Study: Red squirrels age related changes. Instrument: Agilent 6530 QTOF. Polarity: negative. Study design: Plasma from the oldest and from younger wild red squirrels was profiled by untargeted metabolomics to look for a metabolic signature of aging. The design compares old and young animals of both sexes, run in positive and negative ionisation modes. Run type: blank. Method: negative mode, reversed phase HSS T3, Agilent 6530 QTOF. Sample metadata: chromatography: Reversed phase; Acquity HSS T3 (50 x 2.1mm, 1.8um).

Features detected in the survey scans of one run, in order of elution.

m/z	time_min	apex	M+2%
446.189	23.23	7.9e3	44
293.180	23.23	5.3e3	-
460.169	23.23	4.7e3	45
470.198	23.23	4.2e3	-
708.463	23.23	4.0e3	31
941.718	23.23	2.8e3	70
686.449	23.23	2.6e3	-
409.210	23.23	2.6e3	-
215.032	23.23	1.9e3	-
102.933	23.23	1.7e3	-
102.955	23.23	1.4e3	-
656.384	23.23	1.3e3	-
381.256	23.23	1.3e3	-
657.503	23.24	8.9e3	-
411.384	23.24	8.1e3	-
419.239	23.24	7.7e3	-
423.227	23.24	5.5e3	-
447.359	23.24	5.3e3	-
567.526	23.24	5.1e3	-
907.724	23.24	4.1e3	63
428.188	23.24	3.7e3	-
932.747	23.24	3.6e3	-
440.156	23.24	3.3e3	-
740.521	23.24	3.3e3	-
666.453	23.24	3.2e3	-
411.137	23.24	3.0e3	-
409.206	23.24	2.9e3	-
667.452	23.24	2.6e3	-
659.437	23.24	2.5e3	-
599.468	23.24	2.5e3	-
409.136	23.24	2.5e3	-
725.490	23.24	2.4e3	-
947.714	23.24	2.3e3	62
889.752	23.24	2.3e3	-
481.333	23.24	2.3e3	53
400.176	23.24	2.2e3	-
418.160	23.24	2.2e3	-
896.769	23.24	2.1e3	-
191.860	23.24	2.0e3	-
957.734	23.24	2.0e3	-
719.476	23.24	1.9e3	-
381.194	23.24	1.7e3	-
413.137	23.24	1.7e3	-
653.456	23.24	1.6e3	-
946.718	23.24	1.6e3	-
649.464	23.24	1.5e3	-
411.202	23.24	1.5e3	-
663.428	23.24	1.5e3	-
923.712	23.24	1.5e3	-
921.697	23.24	1.4e3	-
437.201	23.24	1.3e3	-
991.710	23.24	1.3e3	-
945.689	23.24	1.3e3	-
413.214	23.24	3.8e3	-
669.459	23.24	3.5e3	53
661.431	23.24	2.6e3	-
481.208	23.24	1.7e3	-
647.478	23.24	1.5e3	-
423.381	23.24	1.4e3	-
937.679	23.24	1.4e3	-
727.484	23.24	1.3e3	-
487.229	23.25	1.9e3	-
487.313	23.25	1.4e3	-
398.214	23.25	1.3e3	-
397.332	23.26	5.8e3	-
808.528	23.27	6.3e3	44
431.195	23.27	4.4e3	-
433.217	23.27	2.3e3	-
954.542	23.27	1.7e3	-
876.526	23.27	1.6e3	-
888.562	23.27	1.5e3	-
487.304	23.28	1.5e3	-
583.258	23.29	7.0e3	-
605.240	23.30	2.7e3	-
581.242	23.30	2.5e3	-
691.500	23.31	6.6e3	-
482.234	23.31	4.5e3	-
359.295	23.31	3.2e3	-
377.267	23.31	2.8e3	-
428.182	23.31	2.3e3	-
934.541	23.31	2.3e3	28
856.529	23.31	2.1e3	-
681.468	23.31	1.9e3	-
438.207	23.31	1.7e3	-
778.503	23.31	1.5e3	-
759.500	23.31	1.3e3	-
866.555	23.32	9.0e3	-
311.293	23.32	7.3e3	-
433.232	23.32	2.2e3	-
484.245	23.32	1.5e3	-
345.254	23.32	1.5e3	-
411.382	23.33	2.8e3	-
523.429	23.33	2.7e3	-
833.534	23.33	1.6e3	-
844.569	23.34	8.5e3	-
834.537	23.34	2.6e3	-
910.546	23.34	2.5e3	-
953.537	23.34	1.7e3	-
845.572	23.36	4.1e3	-
816.539	23.36	1.6e3	-
435.350	23.37	2.2e3	-
912.559	23.37	2.0e3	-
164.925	23.37	1.6e3	-
527.412	23.38	1.6e3	-
911.551	23.38	1.3e3	-
690.413	23.39	6.2e3	-
453.395	23.39	5.7e3	-
567.463	23.39	4.8e3	-
523.435	23.39	4.8e3	-
119.908	23.39	4.3e3	-
630.359	23.39	3.7e3	29
451.379	23.39	2.7e3	-
515.409	23.39	2.7e3	-
674.410	23.39	2.5e3	-
688.402	23.39	2.3e3	-
527.408	23.39	2.3e3	-
463.374	23.39	2.3e3	-
707.487	23.39	2.2e3	-
481.330	23.39	2.1e3	-
672.402	23.39	2.1e3	-
648.375	23.39	2.0e3	-
716.399	23.39	2.0e3	-
165.895	23.39	1.9e3	-
628.348	23.39	1.8e3	-
644.343	23.39	1.7e3	-
599.471	23.39	1.7e3	-
121.905	23.39	1.6e3	-
489.388	23.39	1.6e3	-
780.525	23.39	1.5e3	-
649.376	23.39	1.5e3	-
604.343	23.39	1.5e3	-
650.385	23.39	1.4e3	-
686.405	23.39	1.4e3	-
951.745	23.39	1.3e3	-
658.393	23.39	1.3e3	-
555.463	23.39	6.2e3	-
547.438	23.39	5.7e3	-
702.418	23.39	4.4e3	31
589.456	23.39	3.7e3	-
676.404	23.39	3.5e3	47
700.405	23.39	3.4e3	-
623.511	23.39	2.9e3	-
565.448	23.39	2.7e3	-
134.864	23.39	2.7e3	-
487.369	23.39	2.6e3	-
499.379	23.39	2.5e3	-
493.387	23.39	2.5e3	-
659.384	23.39	2.1e3	-
785.507	23.39	2.1e3	-
553.465	23.39	2.1e3	-
621.506	23.39	1.9e3	-
572.439	23.39	1.7e3	-
425.399	23.39	1.7e3	-
587.448	23.39	1.6e3	-
680.394	23.39	1.5e3	-
132.941	23.39	1.4e3	-
525.400	23.39	1.4e3	-
465.389	23.39	1.4e3	-
461.372	23.39	1.4e3	-
339.201	23.39	1.3e3	-
676.409	23.40	3.0e3	-
868.569	23.43	6.5e3	-
878.585	23.43	3.9e3	21
832.552	23.43	2.4e3	-
763.552	23.43	1.9e3	-
936.557	23.43	1.4e3	-
335.295	23.44	1.5e3	-
297.280	23.44	2.3e3	-
956.974	23.45	1.5e3	-
832.530	23.46	2.3e3	-
591.457	23.46	1.8e3	-
665.440	23.46	1.3e3	-
583.377	23.47	4.5e3	43
705.519	23.47	4.1e3	-
463.290	23.49	3.0e3	-
605.408	23.49	6.3e3	-
529.426	23.49	4.5e3	-
673.395	23.49	2.0e3	46
479.408	23.49	1.6e3	-
929.540	23.49	1.6e3	-
665.433	23.49	1.4e3	-
674.409	23.49	1.4e3	-
860.562	23.51	4.4e3	-
894.569	23.51	3.3e3	-
102.951	23.51	2.0e3	-
242.943	23.51	1.7e3	-
743.537	23.51	1.3e3	-
904.602	23.52	3.3e3	21
597.454	23.53	2.6e3	-
433.367	23.53	1.3e3	-
627.404	23.54	4.0e3	39
637.432	23.54	3.0e3	21
489.215	23.54	2.7e3	-
132.941	23.54	1.5e3	-
433.236	23.55	3.3e3	-
255.233	23.55	1.5e3	-
748.515	23.55	1.3e3	-
706.502	23.56	2.1e3	-
716.532	23.56	1.9e3	-
764.525	23.56	1.6e3	-
